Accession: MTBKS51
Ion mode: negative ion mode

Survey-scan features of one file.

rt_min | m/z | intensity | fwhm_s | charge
19.25 | 162.897 | 1.6e1 | 10 | -
19.25 | 160.892 | 1.2e1 | 8 | -
19.25 | 117.937 | 6.2e0 | 7 | -
19.25 | 294.819 | 4.1e0 | 5 | -
19.25 | 344.863 | 4.1e0 | 2 | -
19.26 | 151.930 | 3.0e0 | 4 | -
19.26 | 335.793 | 4.1e0 | 7 | -
19.27 | 104.920 | 3.0e0 | 5 | -
19.28 | 190.927 | 2.4e1 | 8 | -
19.28 | 134.871 | 6.1e0 | 8 | -
19.29 | 112.985 | 3.0e0 | 5 | -
19.30 | 115.922 | 6.1e0 | 4 | -
19.31 | 116.926 | 2.2e1 | 5 | -
19.32 | 218.871 | 1.0e1 | 4 | -
19.33 | 105.934 | 8.8e0 | 3 | -
19.33 | 100.931 | 4.1e0 | 6 | -
19.39 | 135.904 | 2.0e0 | 4 | -
19.40 | 156.901 | 1.3e1 | 4 | -
19.40 | 229.023 | 4.7e0 | 6 | -
19.40 | 544.743 | 2.0e0 | 5 | -
19.41 | 217.859 | 1.1e1 | 4 | -
19.41 | 563.076 | 2.0e0 | 5 | -
19.41 | 629.657 | 2.0e0 | 5 | -
19.42 | 102.948 | 2.3e1 | 5 | -
19.42 | 115.918 | 6.1e0 | 3 | -
19.42 | 570.687 | 4.1e0 | 5 | -
19.42 | 186.884 | 3.0e0 | 3 | -
19.42 | 152.894 | 5.3e0 | 5 | -
19.42 | 388.792 | 3.0e0 | 3 | -
19.43 | 178.857 | 5.1e0 | 5 | -
19.44 | 183.016 | 1.5e1 | 4 | -
19.44 | 159.894 | 9.2e0 | 3 | -
19.44 | 100.952 | 4.1e0 | 5 | -
